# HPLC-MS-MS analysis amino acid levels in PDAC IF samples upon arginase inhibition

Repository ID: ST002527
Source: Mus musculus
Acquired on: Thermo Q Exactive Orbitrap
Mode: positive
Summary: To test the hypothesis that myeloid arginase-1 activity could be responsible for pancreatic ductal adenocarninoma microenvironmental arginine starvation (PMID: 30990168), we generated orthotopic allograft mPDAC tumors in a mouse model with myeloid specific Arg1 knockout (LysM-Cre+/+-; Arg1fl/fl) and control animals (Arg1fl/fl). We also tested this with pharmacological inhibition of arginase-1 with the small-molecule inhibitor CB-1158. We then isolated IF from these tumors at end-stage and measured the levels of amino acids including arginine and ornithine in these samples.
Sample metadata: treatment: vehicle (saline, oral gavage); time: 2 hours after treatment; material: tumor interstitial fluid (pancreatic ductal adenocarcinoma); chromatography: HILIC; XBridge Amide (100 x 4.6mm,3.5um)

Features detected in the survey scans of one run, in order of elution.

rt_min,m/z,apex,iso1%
8.47,151.0963,1.1e5,-
8.47,279.2276,1.1e5,-
8.47,160.1334,9.7e4,-
8.47,230.0787,8.4e4,-
8.47,85.0279,7.1e4,-
8.49,134.0184,5.1e5,-
8.49,163.0780,4.6e5,-
8.49,161.1554,4.2e5,-
8.49,132.7866,3.2e5,-
8.49,249.1919,2.2e5,-
8.49,165.9661,1.6e5,-
8.49,271.0708,1.6e5,-
8.49,103.0389,1.1e5,-
8.49,60.0806,1.1e5,-
8.49,114.0549,1.1e5,-
8.49,290.1596,8.6e4,-
8.49,256.1750,6.6e4,-
8.49,115.0631,3.9e4,-
8.52,131.0815,8.0e5,-
8.52,293.1812,7.2e5,14
8.52,192.0143,5.9e5,-
8.52,176.0406,3.5e5,-
8.52,416.1965,2.9e5,-
8.52,298.1752,2.5e5,-
8.52,264.1426,2.5e5,-
8.52,432.1706,1.9e5,-
8.52,301.1015,1.5e5,-
8.52,315.1633,1.5e5,-
8.52,230.0444,1.4e5,-
8.52,171.0291,1.3e5,-
8.52,131.3706,1.2e5,-
8.52,72.0551,1.1e5,-
8.52,172.0966,9.9e4,-
8.52,122.9641,6.5e4,-
8.52,359.0592,6.4e4,-
8.54,162.0335,4.5e5,-
8.54,152.0218,3.6e5,-
8.54,180.0033,1.8e5,-
8.54,155.0553,1.4e5,-
8.54,169.0396,1.3e5,-
8.54,87.0786,1.3e5,-
8.54,84.0573,6.2e4,-
8.54,129.0544,6.1e4,-
8.57,190.1295,8.8e5,-
8.57,249.1554,5.1e5,-
8.57,91.0518,2.4e5,-
8.57,255.0643,2.2e5,-
8.57,214.0665,1.7e5,-
8.57,93.0586,1.4e5,-
8.57,218.0332,9.1e4,-
8.57,376.3408,8.5e4,-
8.57,115.0500,7.2e4,-
8.57,93.0649,5.9e4,-
8.59,427.1345,3.5e5,-
8.59,164.0289,1.5e5,-
8.59,231.1700,1.4e5,-
8.59,362.0939,1.4e5,-
8.59,133.0606,1.3e5,-
8.61,411.1606,8.3e5,-
8.61,78.0670,6.2e5,-
8.61,132.0601,3.6e5,-
8.61,356.0768,2.9e5,-
8.61,257.9515,2.6e5,-
8.61,190.1434,1.8e5,-
8.61,378.0680,1.3e5,-
8.61,217.1291,1.3e5,-
8.61,313.1076,1.2e5,-
8.61,121.0623,6.0e4,-
8.61,70.0217,5.3e4,-
8.64,84.0443,6.9e5,-
8.64,144.1017,3.3e5,-
8.64,132.1346,3.2e5,-
8.64,249.1309,1.8e5,-
8.64,140.0428,1.5e5,-
8.64,394.1724,1.2e5,-
8.64,156.0168,1.1e5,-
8.64,205.1181,8.4e4,-
8.64,75.0633,7.0e4,-
8.64,175.1091,6.8e4,-
8.66,107.0652,7.7e5,-
8.66,124.0724,5.0e5,-
8.66,262.1280,3.6e5,-
8.66,217.1541,2.0e5,-
8.66,221.0181,1.6e5,-
8.66,384.1493,1.5e5,-
8.66,127.0802,1.4e5,-
8.66,348.0887,1.3e5,-
8.66,237.1806,1.2e5,-
8.66,449.1257,1.1e5,-
8.66,171.0632,1.1e5,-
8.66,194.0486,1.1e5,-
8.66,231.0973,1.0e5,-
8.66,419.3144,9.5e4,-
8.66,74.0151,6.6e4,-
8.66,163.1326,6.5e4,-
8.68,166.0530,8.7e5,-
8.68,148.0524,6.3e5,-
8.68,146.0923,5.9e5,-
8.68,124.9989,5.9e5,-
8.68,147.9925,5.3e5,-
8.68,277.0826,4.1e5,-
8.68,198.1233,3.8e5,-
8.68,260.0575,3.1e5,-
8.68,148.0699,3.1e5,-
8.68,256.1847,2.8e5,-
8.68,148.0394,2.8e5,-
8.68,403.1944,2.3e5,-
8.68,191.1022,2.0e5,-
8.68,405.6338,1.9e5,-
8.68,75.0570,1.7e5,-
8.68,98.9831,1.6e5,-
8.68,171.0953,1.3e5,-
8.68,154.0999,1.3e5,-
8.68,71.0721,1.1e5,-
8.68,465.0995,1.1e5,-
8.68,290.0857,1.1e5,-
8.68,64.7772,9.1e4,-
8.68,228.2318,8.1e4,-
8.68,158.1174,7.8e4,-
8.71,64.5263,7.1e5,-
8.71,362.0830,2.8e5,-
8.71,256.1888,2.7e5,-
8.71,284.1059,2.7e5,-
8.71,207.9979,2.6e5,-
8.71,130.0433,2.5e5,-
8.71,125.0713,2.5e5,-
8.71,173.0919,1.7e5,-
8.71,252.1436,1.6e5,-
8.71,386.1671,1.6e5,-
8.71,101.0344,1.6e5,-
8.71,330.0725,1.6e5,-
8.71,262.2008,1.4e5,-
8.71,364.0634,1.3e5,-
8.71,148.9040,1.3e5,-
8.71,122.0696,1.2e5,-
8.71,153.0767,1.1e5,-
8.71,268.0597,1.0e5,-
8.71,142.0860,9.2e4,-
8.71,124.0586,7.5e4,-
8.71,71.0708,5.9e4,-
8.73,153.0706,7.8e5,-
8.73,258.2660,6.5e5,-
8.73,336.0867,6.5e5,-
8.73,131.0338,3.5e5,-
8.73,427.1438,1.6e5,-
8.73,174.0624,9.1e4,-
8.73,287.0539,9.0e4,-
8.76,90.0912,7.3e5,-
8.76,130.0559,4.5e5,-
8.76,189.1230,3.3e5,-
8.76,192.0240,2.4e5,-
8.76,115.0694,2.1e5,-
8.76,89.0547,1.8e5,-
8.76,119.0580,1.5e5,-
8.76,80.0493,1.4e5,-
8.76,332.0749,1.3e5,-
8.76,318.0758,1.2e5,-
8.76,60.0808,8.2e4,-
8.76,75.0308,5.2e4,-
8.78,129.0656,8.2e5,13
8.78,128.0705,6.3e5,-
8.78,117.0656,4.0e5,-
8.78,219.0970,3.7e5,-
8.78,227.0334,1.7e5,-
8.78,160.1078,1.2e5,-
8.78,393.2849,9.6e4,-
8.78,146.2464,8.2e4,-
8.78,167.0891,7.7e4,-
8.80,261.1441,5.0e5,-
8.80,130.0446,4.9e5,-
8.80,151.1366,4.8e5,-
8.80,130.0541,4.6e5,-
8.80,473.1634,4.0e5,-
8.80,191.0398,3.0e5,-
8.80,131.0469,2.7e5,-
8.80,176.1278,2.3e5,-
8.80,86.0599,2.2e5,-
8.80,147.0664,2.2e5,-
8.80,486.2196,1.8e5,-
8.80,495.1464,1.5e5,-
8.80,76.1003,1.4e5,-
8.80,147.0642,1.3e5,-
8.80,77.0724,1.3e5,-
8.80,130.0415,1.2e5,-
8.80,369.2119,1.1e5,-
8.80,130.0401,7.2e4,-
8.80,84.0806,6.4e4,-
8.83,101.0708,8.3e5,-
8.83,193.1544,4.0e5,-
8.83,106.0861,2.8e5,-
8.83,293.1450,2.5e5,-
8.83,87.0439,2.0e5,-
8.83,213.1229,2.0e5,-
8.83,385.1280,1.9e5,-
8.83,190.1182,1.8e5,-
8.83,157.0969,1.2e5,-
8.83,206.1172,8.9e4,-
8.83,175.0709,8.3e4,-
8.85,205.1292,6.8e5,-
8.85,152.1409,5.5e5,-
8.85,229.1177,5.5e5,14
8.85,222.1443,4.4e5,-
8.85,98.0575,2.7e5,-
8.85,453.0998,1.5e5,-
8.85,224.1251,1.5e5,-
8.85,245.0440,1.4e5,-
8.85,117.1021,1.1e5,-
8.85,404.2056,6.8e4,-
8.88,144.0655,6.5e5,-
8.88,431.1179,5.3e5,-
8.88,151.1489,3.4e5,-
8.88,276.0000,3.2e5,-
8.88,174.1485,2.3e5,-
8.88,147.0551,1.6e5,-
8.88,60.0810,1.4e5,-
8.88,76.1001,1.0e5,-
8.88,120.0689,9.2e4,-
8.88,422.0692,8.7e4,-
8.88,199.9987,8.4e4,-
8.90,118.0790,8.7e5,-
8.90,207.0138,7.8e5,-
8.90,260.0524,3.5e5,-
8.90,110.0711,3.1e5,-
8.90,76.0780,2.7e5,-
8.90,160.1226,2.0e5,-
8.90,147.1144,1.9e5,-
8.90,157.0735,1.7e5,-
8.90,74.0236,1.6e5,-
8.90,276.1912,1.6e5,-
8.90,147.0961,1.5e5,-
8.90,469.0733,1.5e5,-
8.90,370.0512,1.4e5,-
8.90,167.0214,1.4e5,-
8.90,160.2069,1.4e5,-
8.90,178.0084,1.2e5,-
8.90,157.0604,1.2e5,-
8.90,249.1076,8.7e4,-
8.90,327.1879,8.6e4,-
8.90,318.0597,8.1e4,-
8.90,109.0759,6.8e4,-
8.92,88.0392,4.4e5,-
8.92,193.9822,4.3e5,-
8.92,396.1745,3.9e5,-
8.92,116.0340,3.0e5,-
8.92,256.1876,2.7e5,-
8.92,146.1251,1.2e5,-
8.92,198.9926,1.1e5,-
8.92,356.0246,1.1e5,-
8.92,111.0552,6.3e4,-
8.95,134.1285,8.5e5,-
8.95,239.1723,2.3e5,-
8.95,211.2727,1.4e5,-
8.95,472.0859,1.3e5,-
8.95,393.9799,1.1e5,-
8.95,380.9488,1.1e5,-
8.95,92.0462,1.1e5,-
8.95,434.1300,9.9e4,-
8.95,376.3409,6.1e4,-
8.95,228.2318,5.6e4,-
8.97,220.0720,5.4e5,-
8.97,361.2312,4.3e5,-
8.97,214.9667,4.0e5,-
8.97,161.1302,3.5e5,-
8.97,121.0872,2.9e5,-
8.97,428.0240,2.6e5,-
8.97,129.1384,2.3e5,-
8.97,192.9982,1.8e5,-
8.97,293.9721,1.8e5,-
8.97,87.0552,1.7e5,-
8.97,245.2331,1.4e5,-
8.97,399.1865,1.4e5,-
8.97,390.0682,1.3e5,-
8.97,298.0079,1.2e5,-
8.97,215.2225,1.2e5,-
8.97,403.1000,1.1e5,-
8.97,118.0682,1.1e5,-
8.97,178.0583,9.3e4,-
8.97,281.0282,9.2e4,-
8.97,113.0707,8.9e4,-
8.97,233.0780,8.8e4,-
8.97,129.0544,8.3e4,-
8.97,99.0551,7.7e4,-
8.97,175.1101,7.1e4,-
8.97,170.1284,6.8e4,-
8.97,163.1325,6.3e4,-
8.97,104.1099,6.2e4,-
8.97,189.0866,5.4e4,-
9.00,194.0323,7.4e5,-
9.00,386.0252,7.4e5,14
9.00,117.0842,7.2e5,-
9.00,126.1024,6.1e5,-
9.00,205.0815,5.6e5,-
9.00,163.0894,4.8e5,-
9.00,247.9120,3.7e5,-
9.00,437.1429,3.7e5,-
9.00,173.0207,3.0e5,-
9.00,475.0988,3.0e5,-
9.00,177.0877,2.7e5,-
9.00,124.9997,2.5e5,-
9.00,138.1134,2.3e5,-
9.00,116.0295,1.9e5,-
9.00,205.1193,1.9e5,-
9.00,165.9874,1.8e5,-
9.00,236.0405,1.2e5,-
9.00,134.1107,1.0e5,-
9.00,202.0979,9.0e4,-
9.00,243.0551,8.4e4,-
9.00,63.0482,6.9e4,-
9.02,139.0153,5.0e5,-
9.02,96.9274,2.9e5,-
9.02,210.9704,1.9e5,-
9.02,75.0569,1.8e5,-
9.02,163.1088,1.7e5,-
9.02,277.1043,1.0e5,-
9.02,177.0999,7.3e4,-
9.02,389.9504,6.4e4,-
9.04,223.9718,6.1e5,-
9.04,243.0987,5.2e5,-
9.04,134.0809,2.8e5,-
9.04,144.1017,2.6e5,-
9.04,152.0219,2.0e5,-
9.04,261.9278,1.4e5,-
9.04,330.9633,1.1e5,-
9.04,133.0315,9.8e4,-
9.07,74.0785,7.0e5,-
9.07,136.9444,3.8e5,-
9.07,256.0277,3.0e5,-
9.07,282.0500,1.5e5,-
9.07,254.0122,1.5e5,-
9.07,246.0039,1.1e5,-
9.07,195.9766,1.0e5,-
9.07,285.9429,9.6e4,-
9.07,243.0372,9.2e4,-
9.07,146.9801,8.2e4,-
9.07,119.0999,4.6e4,-
9.09,151.9508,8.2e5,-
9.09,452.9845,8.0e5,-
9.09,279.9381,4.7e5,-
9.09,394.0418,4.4e5,-
9.09,357.0056,3.7e5,-
9.09,283.9451,3.6e5,-
9.09,210.9402,2.9e5,-
9.09,187.9664,2.8e5,-
9.09,306.9489,2.8e5,-
9.09,237.9784,2.8e5,-
9.09,377.9147,2.7e5,-
9.09,423.9812,2.6e5,-
9.09,338.9759,2.5e5,-
9.09,276.1184,2.4e5,-
9.09,454.9829,2.0e5,-
9.09,257.9325,2.0e5,-
9.09,294.9867,1.8e5,-
9.09,77.9262,1.7e5,-
9.09,242.9974,1.6e5,-
9.09,250.9304,1.6e5,-
9.09,320.9644,1.5e5,-
9.09,349.9907,1.5e5,-
9.09,258.0277,1.5e5,-
9.09,278.8614,1.5e5,-
9.09,381.9217,1.4e5,-
9.09,356.9873,1.3e5,-
9.09,281.9361,1.2e5,-
9.09,153.9490,1.2e5,-
9.09,286.8707,1.1e5,-
9.09,191.0660,1.1e5,-
9.09,461.9372,1.0e5,-
9.09,454.9640,9.1e4,-
9.09,233.9864,8.9e4,-
9.09,394.9034,7.5e4,-
9.09,266.1514,5.8e4,-
9.09,212.9383,4.9e4,-
9.12,246.9167,8.3e5,-
9.12,62.0602,7.2e5,-
9.12,231.9882,6.8e5,-
9.12,294.9288,5.1e5,-
9.12,381.0784,4.3e5,-
9.12,138.9192,3.3e5,-
9.12,392.9054,3.2e5,-
9.12,360.1490,2.4e5,-
9.12,329.9647,2.1e5,-
9.12,384.8643,1.8e5,-
9.12,136.9518,1.7e5,-
9.12,490.8824,1.5e5,-
9.12,314.0744,1.4e5,-
9.12,248.9148,1.4e5,-
9.12,345.8885,1.3e5,-
9.12,139.9145,1.2e5,-
9.12,404.9255,1.2e5,-
9.12,205.9614,1.1e5,-
9.12,419.0339,1.1e5,-
9.12,154.9546,1.0e5,-
9.12,280.9932,1.0e5,-
9.12,316.8173,9.7e4,-
9.12,278.9515,9.3e4,-
9.12,346.8729,7.9e4,-
9.12,434.8481,7.0e4,-
9.12,427.9411,6.9e4,-
9.14,136.9332,5.1e5,-
9.14,286.8881,4.9e5,-
9.14,284.8724,3.8e5,-
